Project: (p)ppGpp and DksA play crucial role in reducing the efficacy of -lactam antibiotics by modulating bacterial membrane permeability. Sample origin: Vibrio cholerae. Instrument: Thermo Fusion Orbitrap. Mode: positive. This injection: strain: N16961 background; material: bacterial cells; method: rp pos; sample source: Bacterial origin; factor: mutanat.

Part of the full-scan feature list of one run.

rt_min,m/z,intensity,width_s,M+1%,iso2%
9.61,293.136,2.0e4,7,-,-
9.61,233.154,1.8e4,18,-,-
9.61,206.102,1.3e4,50,-,-
9.61,357.300,1.1e4,7,-,-
9.61,339.289,8.7e3,9,-,-
9.64,201.127,4.1e4,11,-,-
9.64,189.127,1.8e4,30,-,-
9.64,141.091,1.4e4,28,-,-
9.67,203.141,4.6e4,7,-,-
9.67,172.170,4.5e4,9,-,-
9.67,527.311,4.3e4,12,-,-
9.67,135.080,4.1e4,9,-,-
9.67,237.149,2.5e4,9,-,-
9.67,120.981,8.5e3,12,-,-
9.70,299.162,4.8e4,11,-,-
9.70,221.117,2.8e4,9,-,-
9.70,207.138,1.6e4,12,-,-
9.73,244.227,4.5e4,7,-,-
9.73,214.113,1.4e4,53,-,-
9.76,375.214,4.1e4,7,-,-
9.76,688.491,3.7e4,7,-,-
9.76,237.146,3.0e4,9,-,-
9.76,242.248,2.2e4,11,-,-
9.76,367.282,1.8e4,20,-,-
9.76,275.161,1.5e4,9,-,-
9.76,191.972,1.0e4,32,-,-
9.76,183.174,9.9e3,32,-,-
9.76,378.741,9.4e3,16,-,-
9.79,765.465,4.2e4,43,41,-
9.79,213.125,1.8e4,7,-,-
9.79,371.163,1.3e4,42,-,-
9.79,845.464,9.8e3,14,-,-
9.79,105.040,8.4e3,27,-,-
9.82,556.530,4.1e4,25,41,-
9.82,314.305,2.7e4,9,-,-
9.82,187.112,1.9e4,21,-,-
9.82,270.279,1.5e4,16,-,-
9.82,347.184,1.4e4,14,-,-
9.82,442.301,1.0e4,39,-,-
9.82,313.199,8.6e3,25,-,-
9.85,806.418,1.5e4,42,-,-
9.85,307.191,1.4e4,58,-,-
9.88,253.141,2.7e4,9,-,-
9.88,816.447,1.7e4,39,-,-
9.88,199.094,1.2e4,66,-,-
9.88,203.107,1.1e4,12,-,-
9.88,704.487,9.2e3,18,-,-
9.88,231.137,8.2e3,14,-,-
9.91,337.075,1.9e4,14,-,-
9.91,784.498,1.2e4,23,-,-
9.91,162.974,1.0e4,34,-,-
9.91,151.045,1.0e4,50,-,-
9.91,732.517,9.7e3,25,-,-
9.94,715.452,4.4e4,57,-,-
9.94,371.327,3.9e4,7,-,-
9.94,395.313,3.4e4,12,-,-
9.94,534.485,2.9e4,25,34,-
9.94,331.188,2.8e4,7,-,-
9.94,293.208,2.2e4,5,-,-
9.94,162.991,2.1e4,12,-,-
9.94,225.185,2.0e4,14,-,-
9.94,624.539,1.4e4,37,-,-
9.94,303.289,1.3e4,7,-,-
9.94,283.188,1.2e4,7,-,-
9.94,191.179,1.1e4,9,-,-
9.94,381.298,1.1e4,21,-,-
9.94,339.290,9.3e3,9,-,-
9.94,121.101,8.9e3,35,-,-
9.94,153.091,7.5e3,27,-,-
9.97,289.141,3.1e4,5,-,-
9.97,209.154,2.8e4,12,-,-
9.97,374.327,2.2e4,11,-,-
9.97,308.295,2.0e4,11,-,-
9.97,325.271,1.9e4,7,-,-
9.97,335.219,1.5e4,9,-,-
9.97,312.197,1.4e4,41,-,-
9.97,469.220,1.4e4,9,-,-
9.97,617.933,1.3e4,9,-,-
9.97,94.065,1.2e4,85,-,-
9.97,175.985,9.8e3,34,-,-
9.97,333.205,8.6e3,14,-,-
10.00,291.196,4.8e4,12,-,-
10.00,221.117,3.9e4,12,-,-
10.00,259.190,3.0e4,18,-,-
10.00,247.170,2.5e4,12,-,-
10.00,633.455,1.4e4,7,-,-
10.00,155.068,1.3e4,126,-,-
10.00,320.316,1.3e4,35,-,-
10.03,381.261,3.7e4,9,-,-
10.03,257.151,3.2e4,7,-,-
10.03,369.298,3.1e4,7,-,-
10.03,584.473,2.6e4,7,-,-
10.03,545.402,2.5e4,7,-,-
10.03,376.306,2.3e4,7,-,-
10.03,598.397,1.0e4,12,-,-
10.03,459.328,1.0e4,14,-,-
10.06,272.259,4.2e4,11,-,-
10.06,457.350,4.0e4,9,-,-
10.06,501.376,3.7e4,7,-,-
10.06,413.324,3.2e4,9,-,-
10.06,693.470,3.1e4,44,47,40
10.06,540.447,2.7e4,7,-,-
10.06,496.421,2.5e4,7,-,-
10.06,759.447,2.4e4,32,-,-
10.06,710.497,1.9e4,48,44,-
10.06,317.211,1.6e4,39,-,-
10.06,768.551,1.5e4,25,-,-
10.06,743.984,1.5e4,25,-,-
10.06,823.483,1.1e4,28,-,-
10.09,219.174,4.5e4,28,-,-
10.09,267.157,3.7e4,14,-,-
10.09,275.201,2.9e4,32,-,-
10.09,386.226,2.9e4,34,-,-
10.09,595.920,2.1e4,11,64,-
10.09,735.496,1.8e4,27,78,-
10.09,775.421,1.7e4,46,-,-
10.09,791.481,1.5e4,62,-,-
10.09,800.475,1.3e4,23,-,-
10.09,571.429,1.2e4,11,-,-
10.09,742.526,1.1e4,12,-,-
10.09,257.136,1.1e4,62,-,-
10.09,131.961,9.9e3,9,-,-
10.12,269.211,4.6e4,9,-,-
10.12,673.481,3.1e4,48,-,-
10.12,566.442,2.9e4,9,-,-
10.12,704.523,2.4e4,48,-,-
10.12,279.232,2.3e4,7,-,-
10.12,273.185,1.6e4,30,-,-
10.12,259.206,1.5e4,16,-,-
10.12,251.201,1.3e4,16,-,-
10.12,592.499,1.2e4,23,-,-
10.12,542.426,1.2e4,7,-,-
10.12,591.408,1.1e4,9,-,-
10.15,623.536,3.7e4,35,-,-
10.15,728.484,3.1e4,21,-,-
10.15,242.248,2.3e4,7,-,-
10.15,573.907,2.0e4,12,87,-
10.15,576.384,1.4e4,12,-,-
10.15,267.033,1.3e4,76,-,-
10.15,304.230,1.1e4,14,-,-
10.17,568.566,4.7e4,51,37,-
10.17,191.143,4.2e4,9,-,-
10.17,340.358,3.8e4,18,-,-
10.17,265.177,3.6e4,9,-,-
10.17,612.593,3.5e4,35,-,-
10.17,661.480,1.8e4,43,-,-
10.17,272.204,1.6e4,30,-,-
10.17,801.437,9.7e3,19,-,-
10.20,300.290,4.8e4,12,-,-
10.20,468.272,4.4e4,7,-,-
10.20,261.185,1.6e4,19,-,-
10.20,540.535,1.4e4,66,-,-
10.20,554.371,1.2e4,12,-,-
10.20,372.728,1.2e4,14,-,-
10.20,549.416,1.2e4,9,-,-
10.20,798.534,9.8e3,25,-,-
10.20,130.159,9.2e3,16,-,-
10.23,163.039,4.7e4,7,-,-
10.23,217.159,3.7e4,12,-,-
10.23,352.248,2.7e4,7,-,-
10.23,513.319,2.7e4,11,-,-
10.23,535.301,2.1e4,9,-,-
10.23,551.894,2.1e4,16,84,-
10.23,495.308,1.8e4,9,-,-
10.23,434.361,1.3e4,9,-,-
10.26,412.379,4.8e4,11,29,-
10.26,163.079,2.4e4,75,-,-
10.26,613.596,1.7e4,39,-,-
10.26,454.293,1.6e4,12,-,-
10.26,532.358,1.5e4,11,-,-
10.26,366.373,1.2e4,9,-,-
10.26,539.262,1.1e4,9,-,-
10.29,195.174,2.8e4,11,-,-
10.29,307.227,2.5e4,12,-,-
10.29,529.881,2.4e4,14,-,-
10.29,90.055,1.6e4,19,-,-
10.29,297.083,1.5e4,34,-,-
10.29,527.403,1.3e4,9,-,-
10.29,706.538,1.1e4,16,-,-
10.29,674.484,1.1e4,39,-,-
10.29,286.246,1.1e4,11,-,-
10.32,417.139,4.4e4,9,-,-
10.32,289.216,2.3e4,21,-,-
10.32,737.509,1.9e4,30,-,-
10.32,275.237,1.4e4,46,-,-
10.32,368.389,1.3e4,9,-,-
10.32,385.190,1.3e4,7,-,-
10.35,228.196,4.8e4,9,-,-
10.35,507.868,3.9e4,11,45,-
10.35,357.261,3.4e4,7,-,-
10.35,253.215,3.2e4,21,-,-
10.35,401.167,3.0e4,11,-,-
10.35,586.541,2.4e4,43,45,-
10.35,313.235,2.3e4,9,-,-
10.35,684.457,1.9e4,27,-,-
10.35,645.449,1.8e4,37,-,-
10.35,510.345,1.7e4,11,-,-
10.35,295.226,1.7e4,20,-,-
10.35,565.567,1.5e4,41,-,-
10.35,824.522,1.4e4,36,-,-
